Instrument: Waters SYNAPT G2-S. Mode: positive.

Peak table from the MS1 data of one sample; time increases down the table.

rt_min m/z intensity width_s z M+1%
5.61 126.965 3.8e2 4 - -
5.61 184.987 1.4e2 7 - -
5.61 199.144 1.2e2 4 - -
5.61 131.945 9.7e1 6 - -
5.61 191.936 3.0e2 6 - -
5.61 141.977 2.4e2 4 - -
5.61 103.948 1.9e2 3 - -
5.61 130.002 1.4e2 4 - -
5.61 163.107 1.2e2 5 - -
5.61 247.890 1.1e2 4 - -
5.61 97.954 8.8e1 7 - -
5.62 144.074 2.9e2 4 - -
5.62 268.907 2.3e2 6 - -
5.62 170.973 2.3e2 5 - -
5.62 142.954 2.1e2 1 - -
5.62 114.999 1.5e2 6 - -
5.62 168.947 1.1e2 4 - -
5.62 231.119 2.2e2 5 - -
5.62 281.099 2.0e2 3 - -
5.62 154.979 1.8e2 3 - -
5.62 170.922 5.7e1 3 - -
5.63 152.973 1.5e2 4 - -
5.63 130.060 1.5e2 3 - -
5.63 166.953 1.3e2 5 - -
5.63 192.142 1.1e2 4 - -
5.63 100.950 4.0e2 2 - -
5.63 177.942 2.3e2 3 - -
5.63 127.973 2.3e2 10 - -
5.64 197.124 1.3e2 4 - -
5.64 118.079 9.5e1 8 - -
5.65 135.987 1.7e2 15 - -
5.65 215.120 1.6e2 4 - -
5.65 214.140 1.5e2 4 - -
5.65 307.860 1.3e2 3 - -
5.65 90.969 7.1e1 6 - -
5.66 229.138 2.5e2 5 - -
5.66 86.011 8.7e1 3 - -
5.66 94.958 2.4e2 2 - -
5.66 223.902 2.1e2 4 - -
5.66 151.917 1.9e2 5 - -
5.66 110.002 9.8e1 9 - -
5.67 111.961 3.4e2 2 - -
5.67 281.100 2.1e2 4 - -
5.67 168.950 2.0e2 8 - -
5.67 138.983 1.6e2 3 - -
5.67 109.963 1.4e2 7 - -
5.67 179.061 1.1e2 5 - -
5.67 158.956 9.9e1 9 - -
5.67 101.933 9.0e1 6 - -
5.67 156.955 8.5e1 6 - -
5.68 126.964 3.5e2 7 - -
5.68 172.127 2.8e2 1 - -
5.68 192.931 9.5e1 5 - -
5.68 275.049 2.2e2 6 - -
5.68 413.280 1.6e2 5 - -
5.68 122.053 1.5e2 4 - -
5.68 233.068 1.0e2 4 - -
5.68 194.118 8.8e1 5 - -
5.69 98.962 1.7e2 4 - -
5.69 177.944 1.0e2 4 - -
5.69 220.931 9.6e1 6 - -
5.73 200.142 3.5e2 8 - -
5.73 144.976 1.1e2 6 - -
5.73 260.934 6.6e1 7 - -
5.74 99.962 1.4e2 8 - -
5.74 100.925 9.5e1 12 - -
5.74 208.940 2.1e2 5 - -
5.74 175.107 1.3e2 2 - -
5.74 279.862 1.1e2 8 - -
5.74 302.077 7.7e1 2 - -
5.75 114.085 2.8e2 2 - -
5.76 104.002 3.0e2 7 - -
5.76 161.088 1.5e2 2 - -
5.76 233.073 7.7e1 4 - -
5.76 137.958 3.5e2 2 - -
5.76 181.927 2.9e2 2 - -
5.76 170.088 1.8e2 3 - -
5.76 140.956 1.2e2 2 - -
5.76 166.954 1.2e2 13 - -
5.76 192.155 4.1e2 5 - -
5.76 201.882 2.0e2 2 - -
5.76 126.979 1.7e2 4 - -
5.76 114.965 1.7e2 2 - -
5.76 172.972 1.5e2 5 - -
5.77 173.074 3.9e2 2 - -
5.77 209.927 1.8e2 2 - -
5.77 194.113 4.2e2 3 - -
5.77 413.271 2.6e2 6 - -
5.77 130.059 1.4e2 3 - -
5.77 183.091 1.1e2 6 - -
5.77 140.962 1.0e2 5 - -
5.78 201.106 2.2e2 11 - -
5.78 140.062 1.5e2 10 - -
5.78 156.957 1.5e2 5 - -
5.79 184.987 1.4e2 4 - -
5.80 151.917 2.4e2 2 - -
5.80 111.961 2.2e2 3 - -
5.80 145.029 2.2e2 3 - -
5.80 136.105 2.0e2 4 - -
5.80 118.079 1.5e2 4 - -
5.80 131.944 1.5e2 4 - -
5.80 139.957 1.0e2 3 - -
5.80 215.085 2.0e2 8 - -
5.80 179.058 1.3e2 4 - -
5.80 135.038 1.1e2 2 - -
5.81 190.928 3.5e2 10 - -
5.81 284.296 1.6e2 4 - -
5.81 117.928 1.4e2 10 - -
5.81 218.103 1.0e2 4 - -
5.82 219.051 3.4e2 12 - -
5.82 94.959 3.0e2 4 - -
5.82 192.943 2.4e2 11 - -
5.82 89.933 1.7e2 3 - -
5.82 245.096 1.7e2 8 - -
5.82 222.957 1.2e2 4 - -
5.82 143.033 9.5e1 5 - -
5.83 261.131 2.7e2 3 - -
5.83 218.926 2.4e2 2 - -
5.83 138.957 1.3e2 12 - -
5.83 138.965 1.0e2 11 - -
5.83 142.098 5.3e1 4 - -
5.83 136.925 1.6e2 5 - -
5.83 154.975 1.1e2 6 - -
5.83 122.089 9.1e1 3 - -
5.84 158.092 3.8e2 4 - -
5.84 321.132 2.6e2 5 - -
5.84 284.236 1.9e2 7 - -
5.84 192.141 9.1e1 3 - -
5.85 161.007 3.2e2 4 - -
5.85 177.122 2.1e2 7 - -
5.85 178.118 1.4e2 5 - -
5.85 182.185 1.4e2 4 - -
5.85 181.980 8.3e1 6 - -
5.86 140.955 2.5e2 1 - -
5.86 97.954 2.0e2 4 - -
5.86 114.965 1.5e2 9 - -
5.86 173.045 1.5e2 3 - -
5.86 192.935 1.4e2 5 - -
5.86 158.089 4.1e2 8 - -
5.86 214.914 3.6e2 11 - -
5.86 133.079 1.8e2 4 - -
5.86 177.106 1.4e2 1 - -
5.86 122.053 9.5e1 1 - -
5.87 283.175 4.2e2 6 - -
5.87 156.036 3.6e2 2 - -
5.87 261.128 2.3e2 9 - -
5.87 92.959 1.3e2 10 - -
5.87 219.895 1.1e2 4 - -
5.87 189.039 9.1e1 3 - -
5.88 328.234 4.2e2 4 - -
5.88 140.992 1.7e2 2 - -
5.88 136.107 9.0e1 6 - -
5.88 144.074 3.1e2 9 - -
5.88 219.054 2.5e2 5 - -
5.88 429.248 1.3e2 11 - -
5.88 275.106 7.1e1 6 - -
5.89 126.980 1.3e2 8 - -
5.90 102.006 3.9e2 9 - -
5.90 230.884 2.3e2 4 - -
5.90 140.961 1.2e2 7 - -
5.90 112.045 8.7e1 4 - -
5.90 114.085 3.3e2 10 - -
5.90 193.924 1.2e2 5 - -
5.90 95.966 1.2e2 4 - -
5.90 158.956 1.2e2 7 - -
5.90 222.125 8.5e1 6 - -
5.93 183.108 3.3e2 12 - -
5.93 116.969 3.1e2 4 - -
5.93 383.263 1.9e2 7 - -
5.93 118.059 1.5e2 4 - -
5.93 281.097 9.6e1 6 - -
5.93 181.102 9.5e1 6 - -
5.93 134.053 5.9e1 4 - -
5.93 125.101 5.9e1 5 - -
5.95 144.976 1.4e2 10 - -
5.96 174.143 1.9e2 8 - -
5.96 163.034 1.4e2 7 - -
5.96 161.091 1.1e2 11 - -
5.96 136.924 9.8e1 5 - -
5.96 220.930 9.3e1 5 - -
5.96 143.954 7.6e1 3 - -
5.96 236.936 2.4e2 4 - -
5.96 258.884 1.6e2 1 - -
5.96 208.940 1.1e2 7 - -
5.96 140.955 1.0e2 4 - -
5.97 114.961 1.6e2 11 - -
5.97 124.949 1.5e2 5 - -
5.97 152.973 1.3e2 6 - -
5.98 215.122 2.5e2 3 - -
5.98 309.938 1.2e2 3 - -
5.98 192.141 1.2e2 7 - -
5.99 229.101 2.0e2 3 - -
5.99 112.962 1.0e2 3 - -
6.00 112.949 2.4e2 8 - -
6.00 90.969 1.3e2 3 - -
6.01 149.017 3.1e2 3 - -
6.01 116.022 1.6e2 4 - -
6.01 225.104 1.3e2 4 - -
6.01 112.965 1.1e2 3 - -
6.01 245.099 1.9e2 7 - -
6.01 183.110 1.6e2 4 - -
6.01 305.160 1.5e2 5 - -
6.01 140.062 1.3e2 4 - -
6.01 167.911 1.2e2 1 - -
6.01 229.138 2.2e2 3 - -
6.01 219.048 1.8e2 3 - -
6.01 140.995 1.2e2 4 - -
6.02 142.959 2.2e2 3 - -
6.02 99.962 1.9e2 6 - -
6.02 181.104 1.1e2 9 - -
6.03 104.002 4.4e2 6 - -
6.03 141.977 3.8e2 3 - -
6.03 114.964 2.6e2 1 - -
6.03 302.078 1.5e2 4 - -
6.03 179.060 1.4e2 6 - -
6.03 100.950 2.7e2 12 - -
6.03 284.295 2.2e2 6 - -
6.03 127.974 1.4e2 11 - -
6.03 118.080 1.3e2 6 - -
6.03 135.075 1.2e2 11 - -
6.04 204.111 1.8e2 3 - -
6.04 195.998 1.5e2 4 - -
6.04 184.989 1.2e2 5 - -
6.04 166.955 9.4e1 3 - -
6.04 191.936 2.9e2 4 - -
6.04 268.910 1.9e2 7 - -
6.04 174.123 1.5e2 3 - -
6.04 199.146 1.4e2 3 - -
6.05 281.100 1.8e2 3 - -
6.05 170.091 1.6e2 2 - -
6.06 200.140 3.8e2 4 - -
6.06 197.124 2.6e2 4 - -
6.06 209.924 2.1e2 5 - -
6.06 172.128 1.8e2 7 - -
6.06 131.945 1.7e2 6 - -
6.06 103.948 1.6e2 5 - -
6.06 95.967 1.6e2 4 - -
6.06 93.968 1.6e2 3 - -
6.06 187.122 9.7e1 4 - -
6.07 116.969 2.0e2 3 - -
6.07 158.092 1.8e2 5 - -
6.07 156.957 1.7e2 3 - -
6.07 134.936 1.6e2 5 - -
6.07 109.962 1.5e2 7 - -
6.07 213.103 1.1e2 5 - -
6.07 136.915 1.0e2 7 - -
6.07 199.178 8.8e1 2 - -
6.08 130.002 1.6e2 5 - -
6.08 140.953 1.0e2 4 - -
6.08 124.950 2.0e2 6 - -
6.09 383.263 1.2e2 3 - -
6.10 158.090 2.6e2 8 - -
6.10 140.962 1.8e2 5 - -
6.11 161.092 2.2e2 11 - -
6.11 229.104 1.2e2 6 - -
6.11 229.134 1.0e2 5 - -
6.11 192.934 1.2e2 9 - -
6.12 158.956 1.5e2 5 - -
6.15 192.154 3.9e2 11 - -
6.15 111.962 2.8e2 4 - -
6.15 312.327 1.5e2 5 - -
6.15 201.104 1.4e2 5 - -
6.15 192.142 1.3e2 7 - -
6.15 126.981 1.0e2 9 - -
6.15 135.985 2.3e2 8 - -
6.15 145.029 2.0e2 5 - -
6.16 301.072 3.2e2 5 - -
6.16 261.129 2.7e2 5 - -
6.16 225.106 2.2e2 9 - -
6.16 258.883 1.2e2 12 - -
6.16 97.984 1.1e2 11 - -
6.16 111.085 1.1e2 4 - -
6.16 90.968 8.6e1 2 - -
6.16 245.893 7.6e1 5 - -
6.16 171.094 7.2e1 5 - -
6.17 130.960 3.1e2 7 - -
6.17 173.071 3.0e2 2 - -
6.17 131.944 2.2e2 5 - -
6.18 86.011 8.0e1 9 - -
6.18 195.909 2.7e2 3 - -
6.18 365.160 2.6e2 3 - -
6.18 284.237 1.5e2 14 - -
6.18 157.997 1.1e2 3 - -
6.18 139.958 8.2e1 6 - -
6.19 141.977 2.8e2 5 - -
6.19 191.931 1.6e2 5 - -
6.19 133.079 1.4e2 13 - -
6.19 195.082 1.3e2 3 - -
6.20 372.262 2.0e2 4 - -
6.20 236.936 1.3e2 10 - -
6.20 222.123 1.1e2 4 - -
6.20 457.279 6.4e1 6 - -
6.20 144.076 1.7e2 4 - -
6.20 218.925 1.6e2 4 - -
6.20 344.231 1.6e2 4 - -
6.20 182.129 9.7e1 2 - -
6.21 194.113 3.4e2 12 - -
6.21 151.916 2.7e2 5 - -
6.21 170.972 2.4e2 9 - -
6.21 181.102 1.4e2 6 - -
6.21 209.975 9.4e1 4 - -
6.22 350.189 1.6e2 5 - -
6.22 288.922 9.3e1 7 - -
6.22 182.186 7.7e1 2 - -
6.23 130.153 2.2e2 4 - -
6.23 199.175 1.4e2 3 - -
6.23 167.911 1.4e2 9 - -
6.23 116.969 2.5e2 2 - -
6.23 118.079 2.1e2 3 - -
6.23 181.104 1.7e2 8 - -
6.23 144.975 1.2e2 5 - -
6.23 152.974 9.4e1 3 - -
6.24 201.883 1.9e2 27 - -
6.24 183.090 1.6e2 4 - -
6.24 170.923 7.7e1 4 - -
6.25 245.131 1.7e2 3 - -
6.25 161.007 1.7e2 13 - -
6.25 150.123 1.2e2 9 - -
6.25 122.053 8.3e1 5 - -
6.25 191.937 3.3e2 3 - -
6.25 201.106 2.6e2 4 - -
6.25 156.957 9.6e1 7 - -
6.26 149.018 3.8e2 3 - -
6.26 429.248 3.8e2 1 - -
6.26 257.097 2.1e2 3 - -
6.26 187.122 1.8e2 3 - -
6.26 214.137 1.5e2 3 - -
6.27 182.957 3.3e2 4 - -
6.27 112.949 2.8e2 3 - -
6.27 138.984 2.0e2 15 - -
6.27 114.966 1.6e2 7 - -
6.27 141.977 2.3e2 4 - -
6.27 317.050 1.5e2 4 - -
6.27 86.011 9.2e1 6 - -
6.28 230.887 2.9e2 7 - -
6.28 208.939 2.2e2 3 - -
6.28 197.124 1.7e2 12 - -
6.29 181.928 3.5e2 2 - -
6.29 114.084 2.6e2 3 - -
6.29 192.157 1.1e2 5 - -
6.29 137.959 7.9e1 6 - -
6.30 131.923 2.5e2 5 - -
6.30 312.324 1.4e2 6 - -
6.30 223.090 1.0e2 4 - -
6.31 171.144 3.9e2 7 - -
6.31 167.913 1.7e2 5 - -
6.31 95.966 1.4e2 7 - -
6.32 179.059 1.7e2 5 - -
6.32 192.937 1.5e2 6 - -
6.32 247.091 1.1e2 6 - -
6.32 157.078 4.4e2 5 - -
6.32 142.957 2.2e2 6 - -
6.32 140.062 1.5e2 13 - -
6.32 259.117 1.3e2 5 - -
6.32 225.107 1.1e2 6 - -
6.32 109.962 7.8e1 6 - -
6.36 219.051 3.3e2 8 - -
6.36 172.970 2.3e2 4 - -
6.36 199.176 1.3e2 6 - -
6.36 97.983 1.2e2 6 - -
6.36 138.960 1.1e2 4 - -
6.36 227.088 7.0e1 6 - -
6.37 111.962 2.3e2 6 - -
6.37 199.145 1.8e2 5 - -
6.37 209.975 1.3e2 6 - -
6.37 195.908 4.0e2 10 - -
6.37 429.246 1.6e2 16 - -
6.37 177.942 1.0e2 11 - -
6.37 135.988 9.4e1 7 - -
6.37 457.279 7.8e1 6 - -
6.38 218.925 2.6e2 4 - -
6.38 140.996 1.8e2 7 - -
6.38 105.028 1.6e2 4 - -
6.38 183.110 1.4e2 3 - -
6.38 125.957 1.0e2 5 - -
6.38 136.070 8.5e1 11 - -
6.39 177.122 1.6e2 6 - -
6.39 135.981 1.0e2 3 - -
6.39 130.060 6.9e1 2 - -
6.39 179.913 6.2e1 5 - -
6.40 179.061 1.2e2 2 - -
6.40 218.104 9.7e1 9 - -
6.40 156.884 9.2e1 7 - -
6.40 208.939 2.1e2 4 - -
6.40 135.074 1.5e2 4 - -
6.40 236.937 1.5e2 4 - -
6.41 312.328 1.4e2 3 - -
6.42 268.909 2.6e2 5 - -
6.42 158.090 2.5e2 8 - -
6.42 214.107 2.1e2 5 - -
6.42 172.128 2.0e2 3 - -
6.43 161.090 1.8e2 4 - -
6.43 302.078 1.6e2 4 - -
6.43 313.907 1.2e2 14 - -
6.43 192.141 1.0e2 4 - -
6.43 214.138 1.5e2 9 - -
6.44 114.963 3.1e2 3 - -
6.44 218.925 2.1e2 3 - -
6.44 245.134 2.0e2 14 - -
6.44 103.948 1.8e2 28 - -
